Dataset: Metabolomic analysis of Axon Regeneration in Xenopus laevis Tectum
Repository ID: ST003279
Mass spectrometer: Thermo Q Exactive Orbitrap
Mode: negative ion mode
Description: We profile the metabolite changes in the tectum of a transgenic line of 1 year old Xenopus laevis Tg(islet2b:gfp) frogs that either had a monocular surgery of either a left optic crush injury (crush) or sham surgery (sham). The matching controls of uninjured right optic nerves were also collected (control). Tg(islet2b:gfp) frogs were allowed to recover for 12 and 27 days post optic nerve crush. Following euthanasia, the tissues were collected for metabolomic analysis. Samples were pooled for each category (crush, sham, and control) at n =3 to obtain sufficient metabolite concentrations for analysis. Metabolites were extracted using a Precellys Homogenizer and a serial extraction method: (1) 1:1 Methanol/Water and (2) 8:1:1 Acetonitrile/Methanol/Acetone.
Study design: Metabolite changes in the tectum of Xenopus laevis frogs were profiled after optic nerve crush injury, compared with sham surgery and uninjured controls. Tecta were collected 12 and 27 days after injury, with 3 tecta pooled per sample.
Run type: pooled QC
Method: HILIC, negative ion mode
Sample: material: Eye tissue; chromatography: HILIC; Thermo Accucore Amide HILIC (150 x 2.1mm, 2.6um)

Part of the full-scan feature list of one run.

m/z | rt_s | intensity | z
88.0028 | 335 | 1.6e4 | -
75.0075 | 335 | 1.3e4 | -
165.0218 | 335 | 9.4e3 | -
71.0126 | 335 | 8.3e3 | -
98.0236 | 335 | 6.6e3 | -
200.0692 | 335 | 6.3e3 | -
222.0465 | 335 | 5.4e3 | -
160.9150 | 335 | 5.0e3 | -
991.7687 | 335 | 4.6e3 | -
247.8903 | 335 | 4.4e3 | -
199.0373 | 335 | 4.3e3 | -
286.7351 | 335 | 4.0e3 | -
269.0381 | 335 | 4.0e3 | -
258.9849 | 335 | 3.5e3 | -
277.1309 | 335 | 3.3e3 | -
180.9725 | 336 | 5.5e4 | -
128.0343 | 336 | 2.0e4 | -
107.9927 | 336 | 1.4e4 | -
87.7175 | 336 | 6.0e3 | -
789.4537 | 336 | 3.6e3 | -
227.7936 | 337 | 4.4e3 | -
172.8672 | 341 | 2.9e4 | -
214.1347 | 342 | 1.3e5 | -
102.9557 | 342 | 1.3e5 | -
200.1189 | 342 | 1.2e5 | 1
186.1031 | 342 | 1.2e5 | 1
89.0232 | 342 | 9.6e4 | -
179.0555 | 342 | 9.2e4 | 1
155.8733 | 342 | 9.0e4 | -
125.8992 | 342 | 8.7e4 | -
82.9529 | 342 | 8.3e4 | -
138.8592 | 342 | 8.2e4 | -
185.0757 | 342 | 6.6e4 | -
125.8981 | 342 | 6.6e4 | -
256.0497 | 342 | 6.5e4 | 1
223.0498 | 342 | 6.1e4 | -
160.8413 | 342 | 5.8e4 | -
170.9435 | 342 | 5.6e4 | -
173.0844 | 342 | 5.5e4 | 1
221.8003 | 342 | 4.9e4 | -
104.9527 | 342 | 4.8e4 | -
196.9465 | 342 | 4.7e4 | -
128.0343 | 342 | 4.5e4 | 1
255.0724 | 342 | 4.4e4 | -
148.0065 | 342 | 4.2e4 | -
381.1605 | 342 | 4.2e4 | 1
118.9297 | 342 | 4.1e4 | -
264.9347 | 342 | 3.8e4 | -
245.0434 | 342 | 3.6e4 | 1
282.0380 | 342 | 3.4e4 | -
157.8716 | 342 | 3.2e4 | -
127.0003 | 342 | 3.2e4 | -
236.0959 | 342 | 3.1e4 | -
238.9317 | 342 | 3.1e4 | -
157.0110 | 342 | 3.1e4 | -
127.8963 | 342 | 3.0e4 | -
258.9161 | 342 | 3.0e4 | -
135.9700 | 342 | 2.9e4 | -
182.8961 | 342 | 2.8e4 | -
84.9499 | 342 | 2.8e4 | -
206.0125 | 342 | 2.7e4 | -
269.0882 | 342 | 2.6e4 | -
262.1200 | 342 | 2.5e4 | 1
275.1083 | 342 | 2.5e4 | -
204.9437 | 342 | 2.5e4 | -
260.1407 | 342 | 2.5e4 | -
230.0783 | 342 | 2.3e4 | -
135.0289 | 342 | 2.2e4 | -
299.0694 | 342 | 2.1e4 | -
232.1091 | 342 | 2.1e4 | -
254.1247 | 342 | 2.1e4 | -
157.8702 | 342 | 2.0e4 | -
248.8871 | 342 | 1.9e4 | -
192.0509 | 342 | 1.9e4 | -
172.9406 | 342 | 1.9e4 | -
116.9275 | 342 | 1.8e4 | -
254.9058 | 342 | 1.8e4 | -
135.0749 | 342 | 1.8e4 | -
220.0493 | 342 | 1.7e4 | -
182.0220 | 342 | 1.7e4 | -
332.9224 | 342 | 1.7e4 | -
218.9631 | 342 | 1.7e4 | -
186.9176 | 342 | 1.6e4 | -
130.9567 | 342 | 1.6e4 | -
264.1356 | 342 | 1.5e4 | -
119.0339 | 342 | 1.5e4 | -
129.9748 | 342 | 1.4e4 | -
326.9037 | 342 | 1.4e4 | -
136.9088 | 342 | 1.4e4 | -
68.9944 | 342 | 1.3e4 | -
150.9407 | 342 | 1.3e4 | -
252.1089 | 342 | 1.3e4 | -
254.7628 | 342 | 1.1e4 | -
209.0614 | 342 | 1.1e4 | -
306.9195 | 342 | 1.0e4 | -
391.1895 | 342 | 1.0e4 | -
162.9021 | 342 | 1.0e4 | -
126.8800 | 342 | 1.0e4 | -
144.9765 | 342 | 9.4e3 | -
185.0214 | 342 | 8.7e3 | -
162.9117 | 342 | 8.6e3 | -
222.7903 | 342 | 8.2e3 | -
188.9326 | 342 | 7.9e3 | -
210.0981 | 342 | 7.6e3 | -
257.9192 | 342 | 7.2e3 | -
262.9764 | 342 | 7.1e3 | -
138.0187 | 342 | 7.1e3 | -
239.0773 | 342 | 7.1e3 | -
299.0988 | 342 | 6.9e3 | -
276.0178 | 342 | 6.3e3 | -
316.8748 | 342 | 6.1e3 | -
105.9593 | 342 | 6.1e3 | -
212.9207 | 342 | 5.9e3 | -
184.0723 | 342 | 5.8e3 | -
174.0402 | 342 | 5.8e3 | -
196.0224 | 342 | 5.8e3 | -
384.9360 | 342 | 5.7e3 | -
242.9435 | 342 | 5.6e3 | -
256.9030 | 342 | 5.5e3 | -
323.0600 | 342 | 5.3e3 | -
252.0992 | 342 | 5.2e3 | -
152.9950 | 342 | 5.1e3 | -
167.0649 | 342 | 5.0e3 | -
110.9989 | 342 | 4.6e3 | -
131.0340 | 342 | 4.6e3 | -
146.9075 | 342 | 4.3e3 | -
119.9459 | 342 | 4.3e3 | -
101.0232 | 342 | 4.0e3 | -
259.9631 | 342 | 3.9e3 | -
146.9821 | 342 | 3.8e3 | -
294.0528 | 342 | 3.6e3 | -
390.8809 | 342 | 3.6e3 | -
348.8963 | 342 | 3.5e3 | -
92.0332 | 342 | 3.5e3 | -
191.0192 | 342 | 3.4e3 | -
375.1477 | 342 | 3.3e3 | -
260.9165 | 342 | 3.3e3 | -
248.9606 | 343 | 6.0e4 | -
223.7985 | 343 | 3.7e4 | 1
316.9482 | 343 | 1.8e4 | -
165.0004 | 343 | 1.0e4 | -
228.9028 | 343 | 8.6e3 | -
160.9147 | 343 | 8.2e3 | -
322.8934 | 343 | 7.8e3 | -
240.9287 | 343 | 7.4e3 | -
174.8642 | 343 | 7.2e3 | -
100.0028 | 343 | 6.4e3 | -
219.0904 | 343 | 5.9e3 | -
272.9319 | 343 | 5.8e3 | -
342.8776 | 343 | 5.4e3 | -
123.0474 | 343 | 4.9e3 | -
118.0036 | 343 | 4.9e3 | -
330.9642 | 343 | 4.5e3 | -
298.8876 | 343 | 4.3e3 | -
789.4233 | 343 | 4.0e3 | -
296.8906 | 343 | 3.5e3 | -
91.8757 | 343 | 3.4e3 | -
374.9069 | 343 | 3.2e3 | -
225.0614 | 347 | 1.3e5 | -
180.9724 | 347 | 1.2e5 | -
128.9586 | 347 | 8.2e4 | -
89.0232 | 347 | 6.5e4 | -
82.9529 | 347 | 6.4e4 | -
155.8733 | 347 | 4.4e4 | -
128.0343 | 347 | 2.3e4 | -
135.0749 | 347 | 6.4e3 | -
89.0232 | 350 | 5.2e4 | -
186.1031 | 350 | 3.6e4 | -
209.0679 | 350 | 3.4e4 | -
190.9279 | 350 | 3.0e4 | -
173.0844 | 350 | 1.8e4 | -
172.9572 | 350 | 6.3e3 | -
134.8647 | 354 | 1.5e5 | -
82.9529 | 355 | 1.5e4 | -
209.0679 | 355 | 1.2e4 | -
180.9724 | 356 | 1.1e5 | 1
134.8639 | 356 | 1.0e5 | -
128.9585 | 356 | 8.6e4 | -
102.9556 | 356 | 5.4e4 | -
248.9605 | 356 | 4.3e4 | -
196.9465 | 356 | 3.1e4 | -
264.9346 | 356 | 2.5e4 | -
316.9481 | 356 | 1.7e4 | -
118.9297 | 356 | 1.7e4 | -
238.9316 | 356 | 1.7e4 | -
179.0554 | 356 | 1.5e4 | -
127.0002 | 356 | 1.3e4 | -
332.9222 | 356 | 1.0e4 | -
254.9058 | 356 | 9.9e3 | -
186.9176 | 356 | 7.8e3 | -
322.8933 | 356 | 7.7e3 | -
116.9274 | 356 | 6.6e3 | -
130.9567 | 356 | 6.3e3 | -
384.9357 | 356 | 6.2e3 | -
280.9085 | 356 | 5.5e3 | -
189.9310 | 356 | 5.2e3 | -
212.9206 | 356 | 4.7e3 | -
262.9764 | 356 | 4.7e3 | -
348.8961 | 356 | 4.7e3 | -
240.9286 | 356 | 4.3e3 | -
162.8383 | 357 | 8.7e3 | -
160.8412 | 357 | 8.6e3 | -
228.9027 | 357 | 4.9e3 | -
132.8668 | 359 | 1.4e5 | -
134.8650 | 361 | 4.5e4 | -
180.9724 | 361 | 3.0e4 | -
196.9465 | 361 | 8.1e3 | -
162.8383 | 361 | 7.9e3 | -
160.8412 | 362 | 9.1e3 | -
190.9279 | 368 | 8.0e3 | -
80.9736 | 371 | 3.8e4 | -
102.9556 | 371 | 1.6e4 | -
82.9706 | 371 | 1.4e4 | -
92.0058 | 371 | 8.0e3 | -
180.9724 | 374 | 3.6e4 | -
248.9605 | 376 | 2.2e4 | -
264.9347 | 376 | 4.8e3 | -
160.8412 | 377 | 6.4e4 | -
162.8382 | 377 | 5.8e4 | -
190.9279 | 377 | 3.1e4 | -
170.8701 | 377 | 2.0e4 | -
102.9556 | 377 | 1.8e4 | -
180.8990 | 377 | 1.4e4 | -
172.8672 | 377 | 1.4e4 | -
258.9160 | 377 | 1.3e4 | -
238.9315 | 377 | 1.0e4 | -
105.0181 | 377 | 9.6e3 | -
204.9436 | 377 | 8.5e3 | -
316.9480 | 377 | 8.2e3 | -
326.9036 | 377 | 6.2e3 | -
130.0611 | 377 | 5.1e3 | -
189.9310 | 377 | 4.4e3 | -
129.9747 | 377 | 4.0e3 | -
332.9222 | 377 | 3.8e3 | -
89.0231 | 377 | 3.7e3 | -
228.9027 | 377 | 3.7e3 | -
137.0082 | 377 | 3.5e3 | -
126.8800 | 377 | 3.5e3 | -
162.8383 | 383 | 7.8e4 | -
80.9736 | 383 | 7.7e4 | -
180.9724 | 383 | 5.5e4 | -
172.0873 | 383 | 4.0e4 | 1
190.9279 | 383 | 3.3e4 | -
82.9706 | 383 | 3.0e4 | -
196.0722 | 383 | 2.6e4 | -
164.8353 | 383 | 2.3e4 | -
248.9605 | 383 | 2.2e4 | -
128.9585 | 383 | 2.1e4 | -
170.8701 | 383 | 2.1e4 | -
92.0058 | 383 | 2.0e4 | -
105.0181 | 383 | 1.8e4 | -
172.8671 | 383 | 1.5e4 | -
170.9435 | 383 | 1.5e4 | -
104.9527 | 383 | 1.4e4 | -
180.8990 | 383 | 1.4e4 | -
258.9160 | 383 | 1.3e4 | -
316.9481 | 383 | 9.2e3 | -
238.9315 | 383 | 9.1e3 | -
93.0067 | 383 | 8.6e3 | -
218.0932 | 383 | 8.1e3 | -
196.9465 | 383 | 7.7e3 | -
248.8870 | 383 | 7.5e3 | -
326.9035 | 383 | 6.7e3 | -
127.0002 | 383 | 6.1e3 | -
134.8650 | 383 | 6.1e3 | -
113.9878 | 383 | 5.7e3 | -
264.9346 | 383 | 5.4e3 | -
264.0605 | 383 | 5.4e3 | -
158.9902 | 383 | 5.3e3 | -
146.9377 | 383 | 5.3e3 | -
182.8960 | 383 | 4.6e3 | -
94.9238 | 383 | 4.4e3 | -
189.9310 | 383 | 4.3e3 | -
172.9406 | 383 | 4.3e3 | -
137.0082 | 383 | 4.1e3 | -
174.9554 | 383 | 3.8e3 | -
306.9193 | 383 | 3.8e3 | -
130.0611 | 383 | 3.5e3 | -
172.0872 | 389 | 2.5e4 | -
190.9278 | 389 | 8.1e3 | -
80.9736 | 390 | 3.5e4 | -
82.9706 | 390 | 1.5e4 | -
92.0058 | 390 | 7.3e3 | -
92.9268 | 390 | 4.2e3 | -
89.0231 | 390 | 4.1e3 | -
112.9845 | 394 | 1.7e5 | 1
160.8412 | 394 | 6.4e4 | -
162.8383 | 394 | 5.9e4 | -
180.9724 | 394 | 3.4e4 | -
190.9279 | 394 | 1.8e4 | -
164.8353 | 394 | 1.7e4 | -
248.9605 | 394 | 1.7e4 | -
170.8701 | 394 | 1.6e4 | -
196.0723 | 394 | 1.5e4 | -
132.8668 | 394 | 1.1e4 | -
128.9585 | 394 | 1.0e4 | -
170.9435 | 394 | 9.4e3 | -
258.9160 | 394 | 8.8e3 | -
172.8672 | 394 | 8.6e3 | -
180.8990 | 394 | 8.1e3 | -
134.8644 | 394 | 7.6e3 | -
238.9315 | 394 | 7.2e3 | -
146.9376 | 394 | 4.9e3 | -
158.8459 | 394 | 4.7e3 | -
215.0325 | 394 | 4.4e3 | -
326.9035 | 394 | 4.1e3 | -
104.9527 | 394 | 4.1e3 | -
136.8621 | 394 | 3.8e3 | -
172.9405 | 394 | 3.6e3 | -
264.9346 | 394 | 3.3e3 | -
80.9736 | 395 | 4.8e4 | -
102.9556 | 395 | 1.3e4 | -
82.9529 | 395 | 5.3e3 | -
158.9902 | 400 | 4.8e3 | -
162.8383 | 402 | 8.3e4 | -
180.9724 | 402 | 7.0e4 | 1
172.0873 | 402 | 5.1e4 | 1
80.9736 | 402 | 4.8e4 | -
102.9557 | 402 | 2.8e4 | -
190.9279 | 402 | 2.7e4 | -
164.8354 | 402 | 2.7e4 | -
248.9606 | 402 | 2.6e4 | -
208.0643 | 402 | 2.3e4 | -
170.8701 | 402 | 2.2e4 | -
128.9585 | 402 | 2.1e4 | -
82.9707 | 402 | 1.8e4 | -
132.8669 | 402 | 1.8e4 | -
170.9435 | 402 | 1.8e4 | -
196.0723 | 402 | 1.6e4 | -
180.8990 | 402 | 1.4e4 | -
316.9481 | 402 | 1.3e4 | -
172.8672 | 402 | 1.3e4 | -
238.9316 | 402 | 1.2e4 | -
134.8639 | 402 | 1.2e4 | -
82.9529 | 402 | 9.5e3 | -
134.8651 | 402 | 9.1e3 | -
210.0614 | 402 | 8.0e3 | -
196.9465 | 402 | 7.9e3 | -
215.0326 | 402 | 7.1e3 | -
248.8871 | 402 | 7.0e3 | -
129.9748 | 402 | 6.9e3 | -
113.9878 | 402 | 6.5e3 | -
137.0082 | 402 | 6.3e3 | -
172.9406 | 402 | 6.1e3 | -
189.9310 | 402 | 5.9e3 | -
127.0003 | 402 | 5.8e3 | -
158.8459 | 402 | 5.7e3 | -
228.9027 | 402 | 5.4e3 | -
306.9194 | 402 | 5.3e3 | -
326.9037 | 402 | 5.2e3 | -
89.0232 | 402 | 4.9e3 | -
264.9348 | 402 | 4.9e3 | -
240.9286 | 402 | 4.7e3 | -
174.9554 | 402 | 4.6e3 | -
93.0067 | 402 | 4.6e3 | -
126.8800 | 402 | 4.3e3 | -
384.9357 | 402 | 4.1e3 | -
160.9146 | 402 | 3.4e3 | -
112.9845 | 405 | 9.6e4 | -
160.8412 | 409 | 1.0e5 | -
190.9279 | 409 | 2.8e4 | -
172.8672 | 409 | 1.2e4 | -
134.8641 | 409 | 9.4e3 | -
158.8458 | 409 | 6.4e3 | -
146.9377 | 409 | 4.9e3 | -
126.8800 | 409 | 4.6e3 | -
112.9845 | 410 | 1.8e5 | -
172.0873 | 410 | 4.3e4 | -
180.9724 | 410 | 3.8e4 | -
164.8354 | 410 | 3.0e4 | -
160.8412 | 410 | 2.5e4 | -
170.8701 | 410 | 2.1e4 | -
102.9556 | 410 | 1.0e4 | -
170.9435 | 410 | 1.0e4 | -
258.9161 | 410 | 9.7e3 | -
82.9706 | 410 | 8.8e3 | -
204.9437 | 410 | 6.1e3 | -
196.9465 | 410 | 5.8e3 | -
248.8871 | 410 | 5.6e3 | -
92.0058 | 410 | 5.3e3 | -
136.8621 | 410 | 5.2e3 | -
210.0614 | 410 | 5.1e3 | -
104.9527 | 410 | 5.0e3 | -
189.9310 | 410 | 4.3e3 | -
218.0932 | 410 | 4.1e3 | -
162.8383 | 411 | 8.8e4 | -
164.8354 | 415 | 2.2e4 | -
190.9279 | 415 | 2.0e4 | -
170.8701 | 415 | 1.6e4 | -
128.9585 | 415 | 1.2e4 | -
172.8672 | 415 | 9.6e3 | -
170.9436 | 415 | 9.0e3 | -
105.0181 | 415 | 6.2e3 | -
80.9736 | 416 | 3.9e4 | -
180.9724 | 416 | 3.5e4 | -
102.9556 | 416 | 1.8e4 | -
180.8990 | 416 | 7.8e3 | -
104.9527 | 416 | 6.1e3 | -
258.9161 | 416 | 6.1e3 | -
82.9529 | 416 | 5.8e3 | -
